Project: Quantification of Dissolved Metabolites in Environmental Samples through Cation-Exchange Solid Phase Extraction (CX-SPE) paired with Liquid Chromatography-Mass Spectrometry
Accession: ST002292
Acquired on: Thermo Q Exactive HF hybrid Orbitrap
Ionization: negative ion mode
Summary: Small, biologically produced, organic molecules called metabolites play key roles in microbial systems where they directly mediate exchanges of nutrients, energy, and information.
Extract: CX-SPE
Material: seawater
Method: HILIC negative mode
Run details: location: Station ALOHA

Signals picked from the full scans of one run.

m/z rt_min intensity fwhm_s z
123.901 2.92 9.6e5 14 -
171.831 2.92 7.1e5 6 -
140.962 2.92 6.9e5 9 -
325.998 2.92 6.0e5 6 -
96.959 2.92 5.7e5 10 -
214.833 2.92 5.4e5 7 -
132.867 2.92 4.6e5 7 -
153.981 2.97 1.2e6 20 -
538.020 2.97 1.0e6 9 -
96.976 2.97 6.5e5 35 -
302.922 2.99 5.2e5 13 -
109.040 3.04 1.2e6 9 -
92.024 3.04 5.6e5 4 -
119.975 3.13 1.7e7 8 1
129.060 3.14 7.4e6 14 1
61.987 3.14 1.9e6 8 -
107.043 3.14 6.1e5 12 -
109.040 3.16 1.6e6 12 1
164.986 3.16 8.3e5 12 -
68.013 3.16 5.5e5 11 -
110.035 3.16 4.9e5 7 -
65.013 3.19 1.2e6 11 -
92.024 3.19 8.1e5 12 -
61.987 3.23 1.9e6 9 -
152.035 3.23 1.6e6 9 1
196.025 3.23 1.6e6 8 1
82.040 3.27 1.2e6 11 -
116.934 3.27 8.8e5 25 -
133.991 3.29 6.5e5 11 1
106.040 3.35 1.3e7 4 1
107.035 3.35 2.2e6 4 -
132.056 3.35 1.3e6 4 1
91.029 3.35 1.3e6 5 -
120.056 3.35 8.7e5 4 -
130.040 3.35 7.1e5 4 -
105.045 3.35 6.5e5 4 -
131.035 3.35 6.3e5 4 -
118.040 3.35 4.9e5 4 -
228.034 3.38 2.7e6 18 1
96.976 3.48 6.4e5 14 -
200.002 3.49 2.2e6 14 -
168.030 3.49 9.9e5 8 1
136.991 3.52 5.5e6 11 1
106.040 3.55 8.1e6 12 1
132.056 3.55 7.3e5 6 -
128.941 3.55 6.4e5 8 -
96.976 3.55 6.0e5 5 -
106.040 3.65 1.4e7 9 1
83.024 3.65 2.2e6 7 -
107.035 3.65 2.1e6 20 1
109.040 3.65 1.8e6 9 -
91.029 3.65 1.6e6 10 -
65.013 3.65 1.5e6 7 -
132.056 3.65 1.2e6 9 -
92.024 3.65 1.1e6 6 -
120.056 3.65 7.8e5 9 -
130.040 3.65 6.2e5 9 -
105.045 3.65 6.0e5 19 -
131.036 3.65 5.2e5 9 -
159.067 3.65 4.6e5 9 -
147.067 3.65 4.5e5 9 -
123.056 3.65 4.5e5 24 -
80.964 3.66 8.8e5 126 -
163.062 3.66 5.3e5 9 -
82.040 3.69 1.4e6 6 -
68.013 3.69 5.7e5 7 -
110.035 3.69 4.9e5 6 -
82.029 3.69 4.7e5 7 -
150.067 3.69 4.7e5 9 -
173.986 3.74 4.6e6 5 1
225.982 3.76 5.9e5 7 -
202.979 3.77 1.4e6 10 1
227.997 3.79 1.3e7 5 1
201.023 3.79 8.3e5 9 1
169.976 3.84 1.6e7 8 1
96.976 3.84 7.8e5 20 -
269.042 3.87 7.5e5 8 -
114.935 3.91 8.4e5 4 -
183.008 3.95 6.0e5 21 -
114.935 4.04 9.8e5 13 -
115.026 4.09 4.0e6 15 -
61.987 4.09 2.2e6 55 -
114.019 4.10 2.3e6 15 -
96.976 4.21 6.8e5 10 -
114.935 4.24 8.8e5 15 -
61.987 4.29 2.0e6 7 -
242.013 4.29 4.9e5 15 1
96.976 4.31 7.2e5 15 -
200.002 4.32 8.8e5 13 -
114.935 4.45 8.2e5 10 -
114.935 4.62 7.6e5 4 -
61.987 4.67 2.1e6 6 -
96.976 4.70 6.9e5 17 -
114.935 4.71 7.2e5 12 -
172.957 4.76 7.4e5 103 -
96.976 4.79 7.1e5 9 -
227.997 4.84 2.7e6 36 -
114.935 4.89 7.3e5 25 -
106.040 4.90 1.2e7 4 1
107.035 4.90 1.7e6 5 1
109.040 4.90 1.5e6 5 -
91.029 4.90 1.4e6 5 1
132.056 4.90 9.7e5 4 1
120.056 4.90 6.8e5 13 1
130.040 4.90 5.0e5 4 1
163.062 4.90 4.9e5 4 -
65.013 4.92 1.2e6 5 -
92.024 4.92 8.4e5 5 -
81.045 4.92 5.8e5 5 -
68.013 4.92 4.9e5 5 -
126.904 4.99 2.3e6 16 -
62.984 5.20 1.3e6 13 -
61.987 5.21 2.9e8 13 1
146.965 5.21 3.1e6 21 -
248.894 5.21 7.3e5 10 -
273.077 5.23 1.4e6 12 1
124.983 5.23 5.8e5 14 -
215.997 5.24 8.3e5 19 -
106.040 5.26 9.6e6 4 -
96.976 5.26 7.1e5 22 -
92.024 5.26 6.4e5 4 -
179.087 5.30 6.0e6 13 1
180.094 5.32 8.3e5 13 1
109.040 5.33 8.5e5 4 -
96.976 5.33 7.1e5 4 -
114.935 5.43 5.7e5 5 -
107.043 5.43 4.9e5 11 -
80.964 5.48 6.9e5 30 -
187.007 5.51 7.6e5 12 1
114.935 5.51 6.1e5 13 -
61.987 5.57 3.3e6 14 -
134.020 5.66 5.5e5 14 -
106.040 5.69 1.5e7 7 1
107.035 5.69 2.1e6 7 1
83.024 5.69 1.8e6 30 -
109.040 5.69 1.7e6 7 1
91.029 5.69 1.6e6 7 1
132.056 5.69 1.3e6 7 -
65.013 5.69 1.2e6 7 -
82.040 5.69 1.1e6 7 1
92.024 5.69 9.4e5 7 -
120.056 5.69 9.1e5 7 1
130.040 5.69 7.6e5 7 -
105.045 5.69 6.6e5 7 -
163.062 5.69 6.4e5 4 1
131.036 5.69 6.4e5 7 -
118.040 5.69 5.8e5 7 -
171.067 5.69 5.2e5 15 1
81.045 5.69 5.1e5 11 -
159.067 5.69 5.0e5 7 -
123.055 5.69 5.0e5 7 1
147.067 5.69 4.9e5 7 -
150.067 5.69 4.8e5 7 -
122.975 5.77 5.9e5 19 -
96.976 5.80 7.2e5 8 -
114.935 5.80 5.6e5 16 -
200.002 5.82 5.2e6 15 1
61.987 5.88 2.4e6 15 -
89.023 5.88 1.0e6 26 1
96.976 5.90 7.1e5 40 -
183.004 5.91 9.9e5 14 1
114.935 6.01 5.1e5 7 -
114.935 6.08 5.5e5 9 -
61.987 6.18 2.5e6 15 -
114.935 6.26 4.6e5 6 -
172.991 6.32 4.6e5 14 1
82.040 6.37 6.4e5 39 -
65.013 6.37 6.2e5 10 -
61.987 6.40 2.2e6 5 -
61.987 6.52 2.3e6 6 -
96.976 6.64 6.4e5 9 -
61.987 6.77 2.8e6 16 -
202.006 6.77 8.5e5 13 -
411.091 6.77 7.5e5 16 -
61.001 6.77 5.6e5 35 -
79.956 6.81 4.6e5 13 -
200.002 6.83 1.2e8 12 1
221.984 6.83 1.1e6 16 1
61.996 6.83 4.9e5 86 -
201.001 6.84 5.7e5 13 -
61.987 6.86 2.5e6 14 -
120.056 6.86 6.5e5 5 -
106.040 6.88 7.8e6 4 1
107.035 6.88 1.5e6 5 -
132.056 6.88 9.7e5 4 -
109.040 6.88 8.1e5 9 -
130.040 6.88 4.7e5 4 -
188.004 6.94 1.4e6 14 2
106.040 7.00 8.4e6 7 1
109.040 7.00 1.3e6 9 1
182.994 7.00 1.2e6 13 -
91.029 7.00 9.8e5 8 1
132.056 7.00 9.0e5 10 1
92.024 7.00 5.7e5 7 -
120.056 7.00 5.4e5 10 -
82.040 7.02 7.1e5 17 -
65.013 7.02 6.1e5 9 -
61.987 7.11 2.3e6 8 -
139.006 7.17 5.2e5 185 -
122.975 7.24 3.5e6 86 1
